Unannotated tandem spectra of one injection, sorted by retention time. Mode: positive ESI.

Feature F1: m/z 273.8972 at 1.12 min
MAJOR (over 20%): 174.9838, 187.0408, 188.9715, 227.1069, 240.0486, 241.9357, 242.0857, 245.0801, 255.0927, 256.0515, 257.0872
MODERATE (5 to 20%): 136.1465, 143.8653, 145.0605, 146.0026, 149.9863, 159.0215, 160.1419, 161.1157, 172.9641, 173.1784, 181.1811, 186.0079, 187.1927, 187.9605, 195.1121, 200.9301, 212.1644, 213.0151, 214.1468, 228.1745, 237.9598, 253.1153, 255.7207, 256.2451, 258.0840

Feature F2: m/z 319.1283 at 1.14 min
MAJOR (over 20%): 230.9690, 283.0523, 299.0301, 301.1176
MODERATE (5 to 20%): 132.0006, 165.1694, 181.0515, 187.0420, 187.9593, 217.0777, 227.1229, 231.1474, 233.0444, 249.0438, 257.1162, 265.0570, 267.0651, 273.1022, 281.1005, 284.0511, 291.8973, 292.1533, 297.9271, 299.2381, 300.0859, 302.0759
MINOR (up to 5%): 190.9576, 203.0769, 204.8866, 214.1469, 226.8048, 267.9559

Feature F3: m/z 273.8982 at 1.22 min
MAJOR (over 20%): 242.0362, 255.0476
MODERATE (5 to 20%): 144.1149, 159.8657, 174.9779, 217.0314, 245.2267, 254.2080, 256.1528, 257.2095
MINOR (up to 5%): 162.9285, 186.9171, 189.1154, 199.0529, 254.0238, 255.1426

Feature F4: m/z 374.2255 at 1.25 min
MAJOR (over 20%): 346.3347, 356.1280, 357.0988
MODERATE (5 to 20%): 110.1467, 129.0296, 144.0769, 147.0367, 161.8982, 175.0600, 176.1953, 177.1436, 199.0844, 200.1278, 206.7719, 211.9646, 241.9906, 247.2719, 259.1236, 262.9906, 295.8666, 305.1155, 311.0110, 337.1447, 337.3262, 346.0967, 354.0845, 355.0949, 355.3001, 357.2516
MINOR (up to 5%): 233.2066, 268.9902, 300.0196, 314.3347, 324.3038, 338.2468, 347.7108

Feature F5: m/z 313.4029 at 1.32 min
MAJOR (over 20%): 108.9977, 123.1184, 133.1779, 137.0538, 153.0839, 155.1786, 158.1154, 195.0845, 197.1066, 203.1154, 211.1727, 213.0549, 218.0539, 228.1469, 230.1470, 235.1462, 238.1155, 242.0843, 256.0280, 257.2092, 267.2112, 268.1034, 268.9933, 276.3032, 281.7704, 284.0224, 293.0844, 293.9861, 294.1997, 295.0534, 296.0680, 296.2185, 297.0124, 297.1878, 310.3353
MODERATE (5 to 20%): 250.9903

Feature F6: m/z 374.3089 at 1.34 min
MAJOR (over 20%): 170.0876, 346.1469, 356.1770, 357.1553
MODERATE (5 to 20%): 144.0718, 175.1471, 177.1685, 183.9838, 193.9906, 200.0999, 206.0845, 226.1468, 231.1915, 235.0530, 238.0528, 244.0531, 248.1319, 259.0191, 287.1233, 302.1285, 313.1578, 326.9995, 327.9852, 328.9478, 330.2999, 336.1779, 338.0844, 341.1782, 346.4062, 347.1521, 355.0240, 355.3569, 355.7046, 356.7490, 358.1093, 365.7094

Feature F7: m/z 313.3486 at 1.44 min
MAJOR (over 20%): 101.1328, 109.0827, 110.1150, 115.0844, 122.9927, 125.1690, 163.0532, 171.0530, 173.1537, 181.1081, 187.0529, 195.8353, 212.0224, 219.1158, 253.2259, 254.0989, 254.9345, 257.1537, 257.3101, 268.2728, 269.9597, 270.9354, 276.0950, 277.2405, 279.0222, 281.9907, 293.8320, 295.2407, 296.0372, 296.7786, 297.1015
MODERATE (5 to 20%): 117.1182, 238.9281, 283.9950, 285.7717, 294.8973

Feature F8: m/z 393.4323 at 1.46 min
MAJOR (over 20%): 267.1542, 268.1445, 269.1169, 376.3249, 377.1100
MODERATE (5 to 20%): 148.9885, 158.1153, 199.0838, 200.9592, 211.1577, 213.0267, 227.0623, 240.1470, 245.0222, 250.0841, 251.1059, 291.1366, 323.1748, 333.1285, 335.1326, 337.0165, 352.1433, 354.2648, 354.4322, 363.9936, 364.7100, 372.9019, 373.7116, 374.1544, 374.8311, 375.2372, 376.0925, 377.3380, 381.2968, 381.6850, 386.7415

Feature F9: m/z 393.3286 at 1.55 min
MAJOR (over 20%): 227.1391, 229.9594, 265.1508, 267.0795, 268.1433, 269.1087, 281.1340, 333.0775, 335.1612, 363.0803, 372.9503, 375.2658
MODERATE (5 to 20%): 149.9170, 182.1156, 191.1468, 195.1236, 211.1073, 221.1710, 223.2404, 246.0218, 251.2401, 253.2022, 264.1715, 276.7101, 291.1783, 306.3656, 332.8055, 351.3998, 352.6516, 353.1729, 355.8667, 365.2669, 372.1460, 373.9010, 376.2880, 377.2085

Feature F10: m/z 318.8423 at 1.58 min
MAJOR (over 20%): 231.0267, 257.1383, 266.9724, 283.0919, 299.1043, 300.0599, 301.1116
MODERATE (5 to 20%): 180.9575, 187.1311, 212.9818, 217.0934, 248.9311, 250.0843, 252.0529, 252.9904, 255.1418, 256.0533, 258.1978, 260.2094, 261.0531, 265.0297, 265.2184, 272.0571, 277.9612, 283.3155, 283.9558, 284.2023, 287.9966, 302.0681, 317.1224
MINOR (up to 5%): 244.9925, 249.1213, 268.7407

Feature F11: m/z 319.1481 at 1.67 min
MAJOR (over 20%): 231.0201, 249.0260, 283.1475, 284.0930, 299.1026, 300.1045, 301.0829
MODERATE (5 to 20%): 137.1376, 169.0032, 203.0858, 214.9666, 217.0907, 232.0845, 243.0376, 249.9281, 255.0196, 257.1149, 260.0394, 265.0807, 266.9389, 267.3080, 271.7723, 272.0775, 273.0261, 282.1469, 299.8980, 301.7430, 302.0722, 315.8035
MINOR (up to 5%): 182.9840, 187.1463, 187.9904, 207.2598, 222.0130, 230.0532, 243.8657

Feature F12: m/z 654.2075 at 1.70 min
MAJOR (over 20%): 196.0556, 210.1065, 214.0912, 239.0233, 240.0529, 267.1468, 344.9598, 352.0880, 356.9594, 427.0843, 441.3644, 445.2023, 476.9072, 489.8430, 525.5219, 551.4595, 553.3660, 567.2899, 593.0857, 593.7223, 594.0368, 594.5234, 596.2723, 601.0295, 606.4268, 606.8361, 608.0081, 608.2562, 608.9380, 609.3358, 609.6497, 623.1782, 625.7405, 626.3183, 635.0778, 635.9996

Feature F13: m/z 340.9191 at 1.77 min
MAJOR (over 20%): 123.1155, 128.0226, 150.9938, 160.8341, 163.0845, 201.9350, 203.1156, 206.1772, 209.0843, 241.0174, 243.0223, 245.1785, 247.9593, 267.1665, 280.0532, 282.0825, 282.9592, 283.2426, 297.0486, 298.0200, 321.2195, 321.9928, 322.2257, 323.0726, 323.2547, 326.0546
MODERATE (5 to 20%): 191.0214, 263.1158, 285.1131, 292.9906, 293.2153, 299.1482, 303.3344, 311.0740, 320.8602, 322.8737

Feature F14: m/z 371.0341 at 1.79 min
MAJOR (over 20%): 128.8404, 129.0758, 147.0949, 171.0163, 241.0271, 253.1021, 259.0963, 307.0678, 325.0684, 335.0469, 337.1948, 346.2721, 352.1930, 353.0579, 353.3398, 354.1579, 355.0391
MODERATE (5 to 20%): 149.1437, 159.0219, 190.9589, 202.1465, 215.0532, 230.0623, 240.8087, 241.2114, 243.2731, 244.1467, 250.7714, 254.2093, 261.9594, 264.0216, 323.1470, 334.1661, 335.2267, 348.9390, 355.9833

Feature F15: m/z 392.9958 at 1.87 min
MAJOR (over 20%): 148.9856, 260.8211, 267.1557, 268.1559, 269.0702, 279.0231, 335.1914, 373.3066, 374.9415, 375.3372, 376.2440
MODERATE (5 to 20%): 199.1184, 208.0217, 217.2104, 227.0117, 244.9281, 248.1340, 251.9162, 271.7013, 283.1468, 289.8974, 321.2073, 331.9445, 333.9719, 338.3733, 347.1085, 347.9185, 348.2156, 351.8907, 353.0649, 363.2321, 370.0213, 372.4597, 374.1491, 379.3603, 389.4013

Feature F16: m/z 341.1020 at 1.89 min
MAJOR (over 20%): 107.0556, 109.0642, 111.0320, 123.1387, 125.0219, 156.1355, 171.1779, 184.1505, 203.1467, 213.9906, 227.0533, 234.0533, 243.1368, 248.2429, 251.8970, 252.9592, 253.2141, 255.1780, 265.0873, 265.3044, 279.9015, 285.1543, 295.0845, 295.8052, 296.0114, 297.0309, 303.1564, 304.2960, 312.8697, 321.1025, 321.2861, 322.0404, 322.3265, 323.3030, 324.0709, 325.0582

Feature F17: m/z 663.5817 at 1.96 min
MAJOR (over 20%): 495.2187, 496.2061, 551.2356, 552.2475, 607.2589, 608.2405
MODERATE (5 to 20%): 335.0652, 385.0558, 445.1780, 472.1201, 487.7735, 496.9942, 535.0311, 550.0762, 552.4806, 553.2717, 555.2120, 595.2420, 597.7097, 608.3784, 608.9086, 610.5780, 623.0219, 626.0135, 627.3431, 637.7401, 643.7661, 644.8845, 645.1153, 645.3870, 646.8474
MINOR (up to 5%): 409.1468, 476.7737, 574.4910, 602.0080, 615.4618

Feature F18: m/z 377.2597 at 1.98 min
MAJOR (over 20%): 150.1157, 155.1384, 157.0115, 190.2406, 197.1156, 224.2404, 249.0687, 251.1304, 252.1520, 253.0744, 313.8347, 335.2671, 335.9366, 336.9528, 347.2002, 355.0272, 357.1206, 357.9541, 359.0377, 360.1104, 366.9236
MODERATE (5 to 20%): 135.1481, 171.1143, 250.1155, 253.2929, 280.3350, 317.3839, 321.2405, 330.0035, 331.0254, 337.7435, 352.7093, 356.2381, 357.2751, 358.3008, 375.3072

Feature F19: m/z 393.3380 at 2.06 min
MAJOR (over 20%): 268.1303, 269.0849, 375.3282, 376.3105
MODERATE (5 to 20%): 134.1143, 135.0464, 142.9595, 177.1469, 212.1156, 229.0218, 251.0267, 251.1827, 254.0968, 267.1691, 269.2772, 279.2256, 281.0529, 282.0533, 283.1470, 297.1711, 305.3629, 323.0396, 335.3344, 343.2090, 349.1187, 351.9424, 357.9906, 363.3090, 371.6556, 373.7619, 374.2104, 374.8052, 376.0323, 377.0879, 377.8691, 378.2074

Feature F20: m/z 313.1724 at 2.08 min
MAJOR (over 20%): 109.1345, 114.0220, 121.0737, 137.0531, 165.0859, 175.1460, 183.0845, 191.1468, 213.0530, 215.9280, 219.0840, 227.1154, 239.2237, 243.1166, 247.1166, 253.0687, 254.8967, 256.1154, 261.1783, 267.1047, 268.0891, 268.9595, 271.0528, 282.0844, 284.9304, 285.1906, 288.9589, 293.1441, 294.0425, 294.8622, 295.1866, 295.8942, 296.1955, 297.2325, 298.0212, 302.8656

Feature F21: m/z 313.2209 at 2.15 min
MAJOR (over 20%): 110.1156, 123.0400, 130.0845, 147.1127, 151.1578, 163.0529, 173.1606, 191.0951, 197.1937, 200.9908, 215.1156, 221.2779, 222.9908, 225.2093, 257.0994, 257.2964, 265.0219, 267.2683, 279.0224, 281.9906, 282.1880, 284.2091, 286.2024, 286.7719, 287.0863, 288.9280, 293.1445, 293.9175, 294.8875, 295.1592, 296.3568, 297.6871

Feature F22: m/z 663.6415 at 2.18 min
MAJOR (over 20%): 551.2620, 552.1832, 607.3381, 608.3824
MODERATE (5 to 20%): 236.1471, 333.9678, 408.1638, 495.0271, 495.2639, 496.2038, 551.4157, 552.3902, 566.0378, 609.0220, 616.8376, 617.9281, 647.3229, 659.7733
MINOR (up to 5%): 339.1160, 400.0531, 479.9965, 553.2827, 602.2428, 606.8370, 607.6740, 626.9594, 645.1497

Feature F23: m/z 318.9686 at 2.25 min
MAJOR (over 20%): 248.9541, 266.9787, 283.1051, 299.1968, 301.0368
MODERATE (5 to 20%): 108.9591, 151.2003, 156.0520, 165.0845, 180.9290, 203.2326, 216.9882, 229.0069, 231.0650, 232.0217, 254.9333, 255.1019, 256.1775, 256.9730, 282.3032, 284.1396, 290.0214, 300.1614, 301.2682, 302.1020, 304.1467
MINOR (up to 5%): 211.0532, 251.0770, 257.2244, 259.0883, 265.2721, 281.2421, 288.9857, 296.7776

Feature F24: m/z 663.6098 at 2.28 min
MAJOR (over 20%): 551.3097, 552.2913, 607.2625
MODERATE (5 to 20%): 310.0763, 313.9907, 334.0834, 336.0634, 338.0534, 405.0391, 456.2719, 495.2960, 496.1730, 497.2094, 528.0852, 549.3350, 551.6794, 553.2030, 553.8970, 599.1147, 607.6750, 608.2773, 624.1561, 633.0266, 643.0477, 644.9094, 647.2032, 651.1194, 651.6474, 652.4906, 656.9283
MINOR (up to 5%): 493.1473, 496.3205, 571.1505, 597.3055, 616.0236, 616.5143

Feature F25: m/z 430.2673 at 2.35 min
MAJOR (over 20%): 217.1024, 253.9906, 263.1787, 271.9489, 283.0216, 309.9567, 310.2115, 311.0538, 334.0687, 335.0386, 338.0802, 347.1135, 353.1490, 367.0846, 370.0079, 371.0073, 383.0300, 384.1024, 385.1013, 386.0631, 392.9037, 395.0559, 395.3187, 402.1134, 403.3827, 403.7765, 406.1791, 406.4802, 407.3986, 411.1892, 411.8344, 412.2524, 412.8685, 413.1176, 425.2206, 425.7097

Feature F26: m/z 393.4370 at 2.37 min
MAJOR (over 20%): 227.1233, 268.1354, 269.0972, 335.1267, 371.2609, 375.2021, 376.3221
MODERATE (5 to 20%): 166.8550, 173.9277, 181.9278, 199.0220, 233.1784, 249.1160, 251.1152, 270.1783, 275.1781, 300.0845, 309.1377, 323.8339, 335.3089, 337.1393, 341.3355, 345.9909, 351.8029, 355.9910, 362.9290, 363.9355, 370.8335, 371.7692, 374.1012, 374.8439, 376.0563, 377.1790, 377.4652, 378.1413, 385.4290

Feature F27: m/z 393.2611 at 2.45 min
MAJOR (over 20%): 208.1158, 229.0843, 267.1113, 268.1432, 269.1407, 269.3352, 335.1666, 352.1681, 371.1312, 375.3810, 376.3690, 377.3085
MODERATE (5 to 20%): 148.9829, 155.0219, 191.0843, 195.0220, 199.0356, 227.2014, 248.0223, 279.1689, 280.1481, 283.1157, 287.9044, 295.3054, 309.1778, 346.8018, 351.8013, 355.4282, 358.9299, 370.7428, 375.1407, 375.9112, 376.1849, 376.6844, 379.7518, 380.0199

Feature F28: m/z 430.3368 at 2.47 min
MAJOR (over 20%): 159.2093, 171.1469, 228.0221, 236.1377, 243.0842, 268.9993, 292.0844, 302.1781, 309.0841, 310.1131, 311.1119, 313.2488, 318.9911, 321.3869, 334.1254, 338.1266, 349.0534, 351.1020, 366.1285, 370.1788, 371.0024, 371.9865, 385.1515, 402.4884, 403.2108, 404.8446, 410.7469, 411.1704, 411.3949, 412.0870, 413.0703, 413.4194
MODERATE (5 to 20%): 253.9637, 383.2722, 389.1469, 420.3968

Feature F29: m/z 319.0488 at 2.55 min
MAJOR (over 20%): 180.9754, 231.0167, 248.9955, 255.0066, 283.1054, 299.1278, 300.0624, 301.0369, 301.1987, 302.0922
MODERATE (5 to 20%): 133.1140, 136.8345, 137.0637, 144.0843, 146.9594, 151.1147, 165.0535, 181.9029, 187.1529, 211.9905, 214.0530, 221.8658, 231.9279, 235.0215, 240.9280, 244.9324, 249.9102, 255.9482, 257.1920, 269.1207, 270.9980, 275.0845, 276.9628, 308.1784, 313.8661
MINOR (up to 5%): 284.1784

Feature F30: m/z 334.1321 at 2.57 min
MAJOR (over 20%): 211.9653, 234.9590, 238.0219, 250.0842, 259.1652, 272.7407, 299.9666, 300.1942, 301.0386, 314.1733, 314.3451, 316.0564, 316.3570, 317.1504
MODERATE (5 to 20%): 151.0267, 184.9590, 197.9546, 202.1470, 217.0846, 240.1777, 242.9700, 247.0745, 255.2337, 261.8402, 264.1475, 274.9595, 285.0218, 287.1171, 289.2434, 291.0560, 298.9291, 312.8874, 326.1154, 329.0531, 329.9908, 332.1500

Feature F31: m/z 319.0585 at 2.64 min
MAJOR (over 20%): 231.0406, 249.0311, 267.0752, 283.0802, 299.1097, 301.0728
MODERATE (5 to 20%): 125.0533, 169.0858, 174.1156, 176.8968, 188.9907, 205.0330, 211.1781, 232.0299, 232.9279, 241.1201, 243.1444, 249.2335, 255.0680, 257.1409, 263.0149, 277.8773, 281.0220, 282.2091, 282.8038, 284.0113, 284.1527, 286.0538, 302.0527
MINOR (up to 5%): 127.9902, 133.0845, 203.0216, 218.9907, 230.2406, 264.9906, 268.0204

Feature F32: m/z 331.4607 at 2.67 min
MAJOR (over 20%): 313.1442, 313.3369, 314.2117
MODERATE (5 to 20%): 111.0842, 271.1002, 273.0926, 296.0530, 299.9299, 312.1522, 316.0219, 321.0530, 327.8655
MINOR (up to 5%): 155.0842, 202.9280, 311.3343

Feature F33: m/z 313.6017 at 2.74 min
MAJOR (over 20%): 123.1087, 176.9595, 194.0217, 199.1154, 221.1935, 231.1165, 247.2112, 250.8032, 254.1782, 257.1332, 259.7409, 264.9906, 277.3344, 284.1597, 286.1155, 290.0220, 293.1463, 293.8087, 294.0573, 295.0355, 295.3463, 295.8698, 296.2762, 297.0439, 306.7719
MODERATE (5 to 20%): 101.1353, 107.0779, 109.1028, 171.0845, 197.0529, 239.2092, 249.0530, 274.2206, 279.2162, 286.3428, 302.0856

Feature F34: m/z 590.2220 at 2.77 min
MAJOR (over 20%): 220.0530, 235.9645, 258.2182, 264.9105, 289.2406, 290.8833, 312.0856, 334.1088, 335.1688, 337.1960, 363.9501, 385.3032, 444.1159, 462.1925, 462.8524, 478.8665, 493.1784, 500.8350, 502.8269, 503.8663, 518.0846, 525.9286, 531.2094, 531.8939, 535.7908, 542.9962, 544.1237, 544.9216, 554.2408, 559.6466, 569.2446, 570.9848, 571.2758, 571.9741, 573.1180, 581.6782

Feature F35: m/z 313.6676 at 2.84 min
MAJOR (over 20%): 109.0539, 128.9594, 151.1783, 153.1148, 178.0219, 188.8412, 211.0849, 238.0877, 239.1947, 241.8030, 243.0761, 250.9924, 257.2636, 277.1775, 294.2185, 295.1051, 296.2704, 297.2403, 303.8030
MODERATE (5 to 20%): 123.0217, 133.1146, 139.0855, 159.1463, 217.9589, 221.1803, 226.0526, 227.1780, 228.2398, 234.9588, 235.9594, 237.8656, 274.8975, 290.0981, 292.1152, 296.0323, 298.8031

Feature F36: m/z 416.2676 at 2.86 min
MAJOR (over 20%): 228.0959, 245.0822, 397.2054
MODERATE (5 to 20%): 154.1169, 227.1251, 229.1220, 268.9906, 273.0219, 285.2093, 310.0748, 338.1158, 344.8149, 353.1135, 354.9224, 361.9905, 371.0361, 374.2405, 379.3724, 387.1913, 396.4574, 398.0403, 398.3248, 398.8112, 399.2090, 399.9589, 401.2787
MINOR (up to 5%): 172.9581, 245.9702, 295.2419, 311.0844, 340.0220, 371.9307, 391.1424, 395.0544, 412.9280, 413.8383

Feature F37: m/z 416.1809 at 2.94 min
MAJOR (over 20%): 228.0743, 245.1161
MODERATE (5 to 20%): 154.0610, 172.1035, 229.0935, 246.0309, 318.2736, 350.1157, 360.1468, 380.2721, 391.6532, 392.6914, 397.1079, 399.1914, 399.9994
MINOR (up to 5%): 303.8970, 338.2062, 371.1303, 374.9929, 381.3967, 397.9330, 398.1211, 414.3588

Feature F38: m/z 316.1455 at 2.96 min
MAJOR (over 20%): 102.1005, 123.0901, 255.1693, 297.1508, 299.0333
MODERATE (5 to 20%): 133.0785, 156.0218, 173.0528, 184.0920, 216.1985, 216.9188, 230.8656, 231.0612, 232.0991, 237.9593, 240.9708, 256.9944, 262.8386, 266.9907, 271.0529, 283.1161, 287.0538, 292.8356, 295.9906, 296.2644, 296.9618, 300.8029, 313.9904
MINOR (up to 5%): 119.1156, 171.0835, 186.9283, 211.0219, 243.0225, 269.1464, 297.3648, 300.2400

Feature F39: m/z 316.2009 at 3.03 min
MAJOR (over 20%): 114.9686, 123.1050, 125.0598, 128.1160, 177.0034, 184.0552, 217.1782, 231.0973, 243.8660, 247.0218, 252.9669, 255.0731, 257.2109, 272.0173, 274.8971, 296.3623, 297.1837, 297.8984, 298.1519, 299.1898
MODERATE (5 to 20%): 105.0205, 132.9278, 214.9905, 226.9902, 235.8655, 238.1158, 240.0602, 250.7717, 266.9280, 268.9280, 271.0721, 281.1161, 296.0530, 296.9883, 300.2718, 302.0215

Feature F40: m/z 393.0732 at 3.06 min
MAJOR (over 20%): 148.9425, 149.8343, 199.0530, 252.0995, 260.1368, 267.1254, 268.1180, 268.2589, 269.2275, 281.0676, 291.1751, 319.2132, 335.1642, 359.1088, 363.0995, 364.0013, 375.1117, 376.2351, 377.3384, 379.7896
MODERATE (5 to 20%): 232.2095, 247.0220, 268.9924, 275.0463, 278.8718, 282.0771, 317.8030, 325.7094, 334.1207, 346.0513, 347.1497, 348.0053, 349.3344, 372.7725, 375.9973, 388.9324

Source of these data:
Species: Fungi
Acquired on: amaZon X
Preparation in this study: Crude extracts of fungal strains in pure culture analysed by UPLC-ESI-MS/MS on an amaZon X ion trap.
Study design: Crude extracts of many fungal strains isolated from plant root endosphere were profiled by UPLC-ESI-MS/MS for chemotaxonomy. Each run is a different strain in pure culture.
Method: UPLC-ESI-MS/MS, amaZon X
Setting: root endosphere isolate
Material: crude extract of pure fungal culture
Title: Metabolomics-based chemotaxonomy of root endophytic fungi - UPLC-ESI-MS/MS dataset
